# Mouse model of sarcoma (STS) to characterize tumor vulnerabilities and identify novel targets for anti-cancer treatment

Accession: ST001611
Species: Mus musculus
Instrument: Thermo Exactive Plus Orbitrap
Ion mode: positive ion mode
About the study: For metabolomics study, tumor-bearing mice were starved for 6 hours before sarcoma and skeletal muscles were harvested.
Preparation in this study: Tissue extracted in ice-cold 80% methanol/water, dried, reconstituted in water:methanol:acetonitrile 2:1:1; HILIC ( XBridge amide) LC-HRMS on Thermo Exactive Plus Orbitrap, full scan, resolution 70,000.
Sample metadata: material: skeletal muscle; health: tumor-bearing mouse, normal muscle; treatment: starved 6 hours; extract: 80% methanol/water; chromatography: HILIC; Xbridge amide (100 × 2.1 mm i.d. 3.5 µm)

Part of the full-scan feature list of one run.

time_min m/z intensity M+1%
2.84 410.291 7.8e4 -
2.84 88.022 3.8e4 -
2.84 285.205 3.2e4 -
2.86 502.294 5.3e5 30
2.86 173.129 4.3e5 8
2.86 548.373 1.9e5 32
2.86 550.388 1.5e5 33
2.86 364.191 1.2e5 27
2.86 302.215 1.1e5 -
2.86 452.313 1.1e5 22
2.86 106.032 9.8e4 -
2.86 131.118 5.8e4 -
2.86 488.313 5.6e4 -
2.86 583.325 4.0e4 -
2.86 663.454 3.9e4 -
2.86 564.359 3.6e4 -
2.86 361.274 3.1e4 -
2.86 680.479 2.7e4 -
2.86 483.377 2.6e4 -
2.86 115.095 2.6e4 -
2.86 538.314 2.0e4 -
2.86 357.218 1.9e4 -
2.86 220.110 1.9e4 -
2.88 366.264 4.1e5 24
2.88 356.280 3.8e5 26
2.88 462.299 3.8e5 28
2.88 490.354 1.5e5 25
2.88 250.094 1.3e5 -
2.88 460.280 5.6e4 -
2.88 264.232 3.6e4 -
2.88 464.340 2.9e4 -
2.88 498.416 2.3e4 -
2.88 199.966 2.2e4 -
2.90 104.107 5.1e5 -
2.90 75.055 3.0e4 -
2.90 306.280 2.1e4 -
2.92 278.248 2.5e5 20
2.92 288.290 2.1e5 17
2.92 466.353 1.6e5 35
2.92 472.402 7.1e4 -
2.92 820.549 5.2e4 57
2.92 456.370 5.2e4 -
2.92 368.154 4.8e4 -
2.92 182.031 4.8e4 -
2.92 774.564 4.5e4 60
2.92 219.116 4.0e4 -
2.92 339.289 3.7e4 -
2.92 435.167 3.6e4 -
2.92 142.098 3.3e4 -
2.92 384.384 2.9e4 -
2.92 283.150 2.6e4 -
2.92 130.588 2.2e4 -
2.92 113.071 2.1e4 -
2.94 538.387 3.6e5 36
2.94 131.092 9.2e4 -
2.94 116.071 8.0e4 -
2.94 702.214 5.5e4 58
2.94 536.372 3.6e4 -
2.94 578.417 3.5e4 -
2.94 462.322 3.0e4 -
2.94 131.342 2.8e4 -
2.94 206.067 2.7e4 -
2.94 532.338 2.7e4 -
2.94 436.283 2.4e4 -
2.94 401.262 2.0e4 -
2.96 552.403 1.8e5 40
2.96 542.323 1.5e5 23
2.96 802.538 1.1e5 64
2.96 562.327 8.9e4 28
2.96 464.336 6.0e4 27
2.96 292.264 5.1e4 -
2.96 810.507 4.8e4 -
2.96 772.549 4.6e4 -
2.96 502.328 3.3e4 -
2.96 796.548 2.8e4 -
2.96 130.084 2.6e4 -
2.98 86.096 3.1e5 -
2.98 534.296 2.2e5 -
2.98 127.050 1.8e5 -
2.98 124.084 1.8e5 -
2.98 508.341 1.5e5 28
2.98 98.984 1.2e5 -
2.98 125.000 1.2e5 -
2.98 852.554 9.9e4 42
2.98 822.565 6.7e4 -
2.98 165.051 6.2e4 -
2.98 327.008 5.9e4 -
2.98 382.259 5.2e4 -
2.98 124.335 5.0e4 -
2.98 71.071 4.5e4 -
2.98 824.575 3.1e4 -
2.98 211.039 3.0e4 -
2.98 752.522 2.9e4 -
2.98 174.113 2.8e4 -
3.00 508.377 2.6e5 32
3.00 330.264 1.0e5 -
3.00 430.354 8.4e4 -
3.00 316.321 5.8e4 -
3.00 313.274 3.4e4 -
3.02 136.039 3.4e5 -
3.02 478.328 9.6e4 26
3.02 239.212 2.3e4 -
3.04 428.338 8.1e4 26
3.04 505.307 7.2e4 -
3.04 388.248 5.7e4 -
3.04 418.238 5.5e4 -
3.04 104.071 5.1e4 -
3.04 130.086 5.0e4 -
3.04 105.110 4.3e4 -
3.04 296.145 3.7e4 -
3.04 170.013 3.5e4 -
3.04 265.155 3.4e4 -
3.04 234.134 3.2e4 -
3.04 99.092 2.7e4 -
3.04 384.244 2.6e4 -
3.04 215.158 2.0e4 -
3.06 340.249 1.7e5 24
3.06 195.062 6.9e4 -
3.06 362.987 6.6e4 68
3.06 535.299 6.3e4 -
3.06 188.023 4.5e4 -
3.06 276.200 4.3e4 -
3.06 83.060 3.5e4 -
3.06 172.046 3.2e4 -
3.06 154.035 3.1e4 -
3.06 341.305 2.6e4 -
3.08 136.040 5.3e5 7
3.08 438.322 3.7e5 29
3.08 478.294 3.2e5 23
3.08 510.392 1.5e5 24
3.08 786.507 1.3e5 55
3.08 504.307 6.6e4 -
3.08 363.238 5.9e4 -
3.08 282.110 4.8e4 -
3.08 142.017 3.7e4 -
3.08 143.082 3.7e4 -
3.08 97.056 3.5e4 -
3.08 334.177 3.5e4 -
3.08 798.565 3.2e4 -
3.08 102.055 3.0e4 -
3.08 411.432 2.7e4 -
3.08 737.433 2.7e4 -
3.08 142.087 2.3e4 -
3.08 72.080 2.2e4 -
3.08 158.013 2.1e4 -
3.08 571.346 1.9e4 -
3.10 154.050 4.9e5 8
3.10 175.048 1.1e5 -
3.10 151.062 8.7e4 -
3.10 183.113 5.3e4 -
3.10 213.091 3.7e4 -
3.10 837.523 2.6e4 -
3.10 179.064 2.2e4 -
3.10 290.591 1.9e4 -
3.12 182.049 8.2e4 -
3.12 263.143 3.6e4 -
3.12 111.067 3.6e4 -
3.12 204.123 3.6e4 -
3.12 160.097 3.3e4 -
3.12 108.044 3.0e4 -
3.14 468.309 1.9e5 25
3.14 274.184 7.5e4 -
3.14 142.035 7.2e4 -
3.14 476.276 5.0e4 -
3.14 328.249 4.8e4 -
3.14 120.066 4.2e4 -
3.14 358.259 4.0e4 -
3.14 247.043 3.4e4 -
3.14 170.081 2.1e4 -
3.16 878.570 1.2e5 53
3.16 580.434 8.7e4 30
3.16 483.647 8.5e4 -
3.16 468.345 5.7e4 -
3.16 724.967 5.5e4 92
3.16 386.212 5.0e4 34
3.16 836.519 5.0e4 -
3.16 484.316 3.5e4 -
3.16 452.278 3.5e4 -
3.16 570.342 3.3e4 -
3.16 403.340 2.1e4 -
3.16 606.450 2.1e4 -
3.16 538.424 1.9e4 -
3.18 192.160 4.7e5 9
3.18 642.437 3.8e5 41
3.18 134.081 1.1e5 -
3.18 402.322 5.7e4 -
3.18 816.553 3.8e4 60
3.18 127.087 2.5e4 -
3.18 172.097 2.5e4 -
3.18 109.032 2.1e4 -
3.18 144.102 2.0e4 -
3.20 125.071 7.7e4 -
3.20 440.314 5.4e4 -
3.20 295.166 3.0e4 -
3.20 220.133 2.0e4 -
3.22 101.071 2.3e5 -
3.22 135.003 1.5e5 -
3.22 258.074 1.3e5 -
3.22 461.211 1.2e5 22
3.22 245.186 1.1e5 13
3.22 670.469 8.6e4 40
3.22 483.982 8.3e4 -
3.22 340.358 7.9e4 -
3.22 150.977 7.0e4 -
3.22 402.337 6.4e4 -
3.22 239.107 4.7e4 -
3.22 166.951 3.8e4 -
3.22 329.230 2.1e4 -
3.22 302.120 2.0e4 -
3.24 453.344 1.3e5 26
3.24 233.073 7.3e4 -
3.24 220.130 4.8e4 -
3.24 249.051 4.4e4 -
3.24 475.326 3.4e4 -
3.24 229.155 3.3e4 -
3.24 647.392 2.8e4 -
3.24 180.102 2.7e4 -
3.24 663.367 2.5e4 -
3.26 113.035 5.6e4 -
3.29 540.367 5.3e4 30
3.29 273.049 3.8e4 -
3.31 410.291 2.8e4 -
3.33 121.072 3.9e5 -
3.33 812.523 8.2e4 53
3.33 261.068 4.0e4 -
3.33 111.046 3.2e4 -
3.33 98.024 2.3e4 -
3.35 778.539 3.5e5 50
3.35 854.570 3.2e5 53
3.35 762.507 1.0e5 -
3.35 437.411 8.6e4 -
3.35 625.410 7.7e4 39
3.35 675.544 7.4e4 -
3.35 826.537 4.7e4 62
3.35 168.113 4.2e4 -
3.35 92.285 3.8e4 -
3.35 147.077 3.6e4 -
3.35 119.035 3.4e4 -
3.35 404.223 3.2e4 27
3.35 89.506 3.1e4 -
3.35 717.555 3.0e4 43
3.35 842.510 2.0e4 -
3.37 838.538 1.1e5 55
3.37 312.218 9.5e4 19
3.37 302.233 8.6e4 -
3.37 203.063 3.0e4 -
3.37 159.008 2.1e4 -
3.39 169.028 2.7e4 -
3.42 161.041 2.9e4 -
3.42 676.547 2.8e4 -
3.44 512.336 5.7e4 -
3.44 763.511 4.6e4 -
3.46 150.059 6.8e4 -
3.46 438.414 2.6e4 -
3.46 374.291 2.0e4 -
3.50 701.560 2.9e5 46
3.50 484.364 2.2e4 -
3.52 86.060 1.2e5 -
3.52 161.092 5.9e4 -
3.52 244.166 4.3e4 -
3.52 81.045 4.2e4 -
3.52 248.168 4.0e4 -
3.52 99.055 3.4e4 -
3.52 285.204 2.2e4 -
3.54 231.171 2.0e5 14
3.54 92.396 9.6e4 -
3.54 92.283 7.6e4 -
3.54 200.092 2.5e4 -
3.54 330.228 2.5e4 -
3.54 210.061 2.3e4 -
3.56 100.076 1.3e5 -
3.56 382.259 3.3e4 -
3.56 128.071 2.2e4 -
3.56 124.025 2.1e4 -
3.59 461.211 1.1e5 18
3.59 144.066 6.2e4 -
3.59 86.728 5.1e4 -
3.59 214.039 3.1e4 -
3.59 201.053 2.2e4 -
3.59 810.505 1.9e4 -
3.61 159.113 3.8e5 8
3.61 184.097 2.1e5 8
3.61 89.394 1.3e5 -
3.61 852.551 1.2e5 59
3.61 90.055 1.0e5 -
3.61 213.016 1.0e5 -
3.61 181.064 9.2e4 -
3.61 155.011 9.0e4 -
3.61 223.108 8.6e4 -
3.61 121.040 8.4e4 -
3.61 221.116 6.2e4 -
3.61 164.995 5.8e4 -
3.61 89.506 4.9e4 -
3.61 120.081 4.9e4 -
3.61 728.524 4.8e4 52
3.61 267.134 4.4e4 -
3.61 162.076 4.1e4 -
3.61 274.092 4.0e4 -
3.61 880.585 4.0e4 55
3.61 249.127 3.8e4 -
3.61 92.508 3.7e4 -
3.61 868.526 3.6e4 47
3.61 114.055 3.2e4 -
3.61 87.613 3.2e4 -
3.61 89.393 3.0e4 -
3.61 281.150 2.6e4 -
3.61 84.081 2.5e4 -
3.61 678.508 2.4e4 -
3.61 146.081 2.4e4 -
3.61 292.103 2.2e4 -
3.61 174.040 2.2e4 -
3.61 253.128 2.1e4 -
3.61 95.013 1.9e4 -
3.63 92.285 4.2e5 -
3.63 130.050 2.1e5 -
3.63 92.283 1.3e5 -
3.63 253.119 1.2e5 13
3.63 330.060 8.0e4 -
3.63 153.999 7.6e4 -
3.63 311.128 6.7e4 -
3.63 219.098 6.7e4 -
3.63 84.045 6.3e4 -
3.63 217.155 5.8e4 -
3.63 249.029 4.3e4 -
3.63 206.103 4.3e4 -
3.63 189.087 3.8e4 -
3.63 225.090 3.6e4 -
3.63 463.426 3.3e4 -
3.63 292.035 3.2e4 -
3.63 217.119 2.9e4 -
3.63 263.139 2.7e4 -
3.63 177.040 2.7e4 -
3.63 221.096 2.3e4 -
3.63 158.081 2.2e4 -
3.63 376.218 2.2e4 -
3.63 93.045 2.1e4 -
3.63 201.087 2.1e4 -
3.65 754.538 3.7e5 46
3.65 92.396 2.2e5 -
3.65 233.150 2.1e5 13
3.65 203.139 1.8e5 13
3.65 608.466 7.7e4 37
3.65 192.051 7.3e4 -
3.65 704.524 7.1e4 -
3.65 229.144 5.4e4 -
3.65 392.288 4.0e4 -
3.65 280.130 3.8e4 -
3.65 289.049 3.7e4 -
3.65 293.081 3.6e4 -
3.65 293.044 3.0e4 -
3.65 199.037 2.9e4 -
3.65 460.364 2.8e4 -
3.65 294.145 2.8e4 -
3.65 251.106 2.6e4 -
3.65 231.080 2.6e4 -
3.65 150.027 2.4e4 -
3.65 129.066 2.3e4 -
3.65 207.641 2.3e4 -
3.65 359.104 2.0e4 -
3.67 689.560 2.7e5 45
3.67 227.070 9.7e4 -
3.67 206.049 8.6e4 -
3.67 89.618 6.2e4 -
3.67 742.539 3.1e4 -
3.67 133.061 2.9e4 -
3.67 246.145 2.5e4 -
3.67 166.098 2.3e4 -
3.67 85.029 1.9e4 -
3.69 295.097 2.4e4 -
3.69 166.050 2.4e4 -
3.69 320.152 1.9e4 -
3.71 92.285 4.7e5 -
3.71 114.092 2.7e5 -
3.71 237.124 3.5e4 -
3.71 738.508 3.0e4 47
3.71 113.071 2.5e4 -
3.73 358.259 3.6e5 21
3.73 156.042 4.4e4 -
3.73 283.129 3.3e4 -
3.73 115.050 3.1e4 -
3.73 705.528 2.9e4 -
3.73 233.096 1.9e4 -
3.75 384.290 2.0e5 25
3.75 89.730 4.7e4 -
3.75 540.698 2.9e4 -
3.77 219.134 2.9e5 9
3.77 193.131 2.4e5 -
3.77 339.232 9.5e4 23
3.77 221.163 9.4e4 -
3.77 210.115 8.4e4 -
3.77 144.982 6.6e4 -
3.77 86.839 4.5e4 -
3.77 413.267 4.3e4 -
3.77 202.155 3.8e4 -
3.77 84.061 3.3e4 -
3.77 146.981 3.0e4 -
3.77 230.043 2.6e4 -
3.77 363.274 2.1e4 -
3.77 157.084 2.0e4 -
3.79 302.197 1.4e5 16
